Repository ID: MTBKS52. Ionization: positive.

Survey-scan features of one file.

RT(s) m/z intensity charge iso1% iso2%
1072 283.917 2.4e1 - - -
1072 122.967 1.0e1 - - -
1073 353.831 4.7e1 - - -
1073 259.894 4.6e1 - - -
1073 199.989 4.1e1 - - -
1073 212.885 2.8e1 - - -
1073 140.956 2.6e1 - - -
1073 215.892 2.1e1 - - -
1073 353.838 4.3e1 - - -
1073 342.804 2.5e1 - - -
1073 401.747 1.3e1 - - -
1074 133.932 4.2e1 - - -
1074 393.780 1.2e1 - - -
1074 201.982 5.2e1 - - -
1074 320.877 3.1e1 - - -
1075 126.965 3.6e1 - - -
1075 158.005 3.8e1 - - -
1075 376.799 1.4e1 - - -
1076 151.954 1.8e1 - - -
1076 124.964 1.8e1 - - -
1077 387.800 1.4e1 - - -
1077 199.991 2.8e1 - - -
1077 146.976 2.5e1 - - -
1077 300.901 2.1e1 - - -
1077 130.008 1.9e1 - - -
1077 129.961 1.9e1 - - -
1077 103.958 1.7e1 - - -
1077 377.792 1.1e1 - - -
1078 525.716 1.9e1 - - -
1078 130.012 1.8e1 - - -
1078 176.969 1.8e1 - - -
1078 137.968 1.6e1 - - -
1078 102.509 9.1e0 - - -
1078 494.813 3.6e1 - - -
1078 127.967 2.5e1 - - -
1078 125.474 1.2e1 - - -
1078 141.003 1.1e1 - - -
1079 304.900 3.6e1 - - -
1079 291.868 2.1e1 - - -
1079 187.966 1.6e1 - - -
1079 109.020 1.5e1 - - -
1079 302.898 1.3e1 - - -
1079 148.474 1.2e1 - - -
1079 270.891 3.2e1 - - -
1079 244.870 2.2e1 - - -
1079 301.894 1.6e1 - - -
1079 208.418 1.1e1 - - -
1080 238.373 1.9e1 - - -
1080 404.802 1.5e1 - - -
1080 425.787 1.0e1 - - -
1080 512.822 3.7e1 - - -
1080 271.895 1.6e1 - - -
1080 361.796 1.4e1 - - -
1080 479.713 9.1e0 - - -
1081 102.013 1.7e1 - - -
1081 136.462 1.3e1 - - -
1081 375.799 1.3e1 - - -
1081 110.521 3.8e1 - - -
1081 244.874 2.2e1 - - -
1081 176.976 1.6e1 - - -
1082 332.799 1.3e1 - - -
1082 305.901 1.5e1 - - -
1082 153.003 1.3e1 - - -
1082 435.726 1.0e1 - - -
1083 275.892 4.8e1 - - -
1083 149.959 3.9e1 - - -
1083 144.987 2.1e1 - - -
1083 127.965 1.4e1 - - -
1083 318.801 2.6e1 - - -
1083 131.970 2.0e1 - - -
1083 201.001 1.3e1 - - -
1083 264.874 1.1e1 - - -
1084 256.891 3.6e1 - - -
1084 184.981 2.2e1 - - -
1084 714.561 1.0e1 - - -
1085 494.817 1.3e1 - - -
1085 140.995 1.6e1 - - -
1085 109.023 1.3e1 - - -
1086 247.868 1.8e1 - - -
1086 480.720 2.6e1 - - -
1086 300.900 1.3e1 - - -
1087 318.796 3.3e1 - - -
1087 364.796 1.6e1 - - -
1087 361.791 1.6e1 - - -
1088 244.870 2.8e1 - - -
1088 509.724 2.3e1 - - -
1088 285.893 1.9e1 - - -
1088 262.860 1.9e1 - - -
1088 100.511 1.9e1 - - -
1088 145.933 4.3e1 - - -
1088 131.977 1.8e1 - - -
1088 103.957 9.1e0 - - -
1089 169.982 1.9e1 - - -
1089 176.976 1.2e1 - - -
1089 304.899 2.3e1 - - -
1089 365.792 1.2e1 - - -
1090 138.987 1.4e1 - - -
1090 481.720 1.2e1 - - -
1090 183.991 1.2e1 - - -
1091 259.891 4.4e1 - - -
1091 293.852 1.0e1 - - -
1091 184.983 2.0e1 - - -
1092 288.902 1.1e1 - - -
1092 140.965 2.2e1 - - -
1092 187.960 1.0e1 - - -
1092 193.927 9.1e0 - - -
1093 171.996 1.9e1 - - -
1093 169.987 9.1e0 - - -
1094 143.965 4.4e1 - - -
1094 303.889 3.0e1 - - -
1094 156.970 2.6e1 - - -
1094 147.966 1.1e1 - - -
1094 406.795 1.0e1 - - -
1094 259.896 3.6e1 - - -
1094 115.966 3.4e1 - - -
1095 217.866 1.5e1 - - -
1095 291.866 1.1e1 - - -
1095 235.875 2.1e1 - - -
1095 118.943 1.8e1 - - -
1095 256.893 1.5e1 - - -
1095 101.967 1.0e1 - - -
1096 108.964 1.0e1 - - -
1096 154.972 3.1e1 - - -
1097 263.868 3.4e1 - - -
1097 131.932 1.0e1 - - -
1098 149.956 1.8e1 - - -
1098 293.847 1.1e1 - - -
1098 102.013 9.1e0 - - -
1098 100.934 1.0e1 - - -
1099 117.937 2.8e1 - - -
1099 453.780 1.8e1 - - -
1099 318.798 1.5e1 - - -
1099 512.829 1.1e1 - - -
1099 244.871 1.6e1 - - -
1099 107.961 1.0e1 - - -
1100 186.959 5.0e1 - - -
1100 144.981 1.1e1 - - -
1100 124.959 9.1e0 - - -
1100 264.877 1.1e1 - - -
1101 131.973 1.6e1 - - -
1101 163.944 1.1e1 - - -
1102 126.967 1.6e1 - - -
1103 154.995 1.7e1 - - -
1103 146.940 1.6e1 - - -
1103 304.892 1.5e1 - - -
1104 244.881 1.5e1 - - -
1104 137.968 1.3e1 - - -
1104 140.958 9.1e0 - - -
1105 131.934 1.0e1 - - -
1105 145.935 3.9e1 - - -
1105 111.969 2.5e1 - - -
1105 263.864 2.3e1 - - -
1106 115.970 2.9e1 - - -
1106 107.956 1.0e1 - - -
1107 163.945 1.4e1 - - -
1107 111.024 1.3e1 - - -
1109 235.871 1.5e1 - - -
1109 195.915 1.3e1 - - -
1110 158.006 1.7e1 - - -
1110 115.973 1.9e1 - - -
1110 107.954 1.9e1 - - -
1110 408.785 1.7e1 - - -
1110 126.967 1.5e1 - - -
1111 184.984 1.4e1 - - -
1111 193.930 1.3e1 - - -
1111 111.972 2.2e1 - - -
1112 154.970 2.0e1 - - -
1113 142.962 4.5e1 - - -
1113 114.970 2.7e1 - - -
1113 241.883 1.8e1 - - -
1113 118.945 5.2e1 - - -
1113 143.962 4.4e1 - - -
1113 146.940 2.4e1 - - -
1113 139.027 9.1e0 - - -
1114 158.011 1.3e1 - - -
1114 263.868 2.1e1 - - -
1114 115.971 1.7e1 - - -
1115 100.934 2.4e1 - - -
1115 246.867 3.5e1 - - -
1115 126.965 1.5e1 - - -
1115 140.957 1.3e1 - - -
1115 156.974 9.1e0 - - -
1116 145.933 4.2e1 - - -
1116 182.989 2.2e1 - - -
1117 258.889 4.4e1 - - -
1117 244.874 1.2e1 - - -
1117 195.921 9.1e0 - - -
1119 112.955 9.1e0 - - -
1119 143.965 4.3e1 - - -
1119 159.971 2.7e1 - - -
1120 156.969 1.1e1 - - -
1121 158.006 1.3e1 - - -
1122 141.003 9.1e0 - - -
1123 107.954 1.7e1 - - -
1124 114.969 2.4e1 - - -
1124 453.792 9.1e0 - - -
1125 258.888 3.0e1 - - -
1125 154.974 1.4e1 - - -
1125 195.914 1.3e1 - - -
1126 263.867 1.9e1 - - -
1128 142.966 2.5e1 - - -
1128 163.945 1.6e1 - - -
1129 159.971 2.4e1 - - -
1130 135.950 3.4e1 - - -
1130 154.967 9.1e0 - - -
1131 184.985 1.2e1 - - -
1131 137.964 9.1e0 - - -
1131 182.992 9.1e0 - - -
1132 107.952 1.9e1 - - -
1132 408.784 1.7e1 - - -
1132 263.868 1.9e1 - - -
1133 195.919 1.2e1 - - -
1134 143.963 3.1e1 - - -
1135 145.935 5.1e1 - - -
1136 128.953 4.1e1 - - -
1136 186.957 3.8e1 - - -
1136 142.960 2.2e1 - - -
1136 139.025 9.1e0 - - -
1137 139.968 2.6e1 - - -
1139 258.891 2.3e1 - - -
1139 114.969 1.2e1 - - -
1139 106.990 9.1e0 - - -
1139 186.962 2.8e1 - - -
1139 159.975 1.3e1 - - -
1140 100.935 2.7e1 - - -
1141 143.962 3.6e1 - - -
1141 107.952 2.8e1 - - -
1141 142.967 2.7e1 - - -
1141 146.938 2.8e1 - - -
1141 112.960 1.1e1 - - -
1143 143.965 3.4e1 - - -
1145 263.873 1.6e1 - - -
1146 408.795 1.3e1 - - -
1146 142.968 2.1e1 - - -
1147 100.931 1.1e1 - - -
1147 195.917 1.1e1 - - -
1148 186.962 2.5e1 - - -
1148 149.954 9.2e0 - - -
1149 163.939 1.5e1 - - -
1150 163.947 2.0e1 - - -
1150 408.782 1.1e1 - - -
1150 235.871 9.4e0 - - -
1151 114.962 1.3e1 - - -
1151 453.784 1.2e1 - - -
1151 145.933 4.8e1 - - -
1151 139.967 2.3e1 - - -
1152 111.030 9.1e0 - - -
1153 128.954 4.4e1 - - -
1153 186.964 2.7e1 - - -
1153 142.964 1.9e1 - - -
1153 263.868 1.3e1 - - -
1153 241.886 1.2e1 - - -
1154 159.968 1.5e1 - - -
1155 107.953 2.1e1 - - -
1155 182.964 1.0e1 - - -
1156 130.968 3.6e1 - - -
1159 159.971 1.3e1 - - -
1160 186.958 2.5e1 - - -
1160 263.872 1.5e1 - - -
1161 146.941 1.8e1 - - -
1161 139.966 1.6e1 - - -
1161 258.887 1.2e1 - - -
1162 263.872 1.5e1 - - -
1163 142.963 1.6e1 - - -
1165 111.032 1.0e1 - - -
1165 139.024 9.1e0 - - -
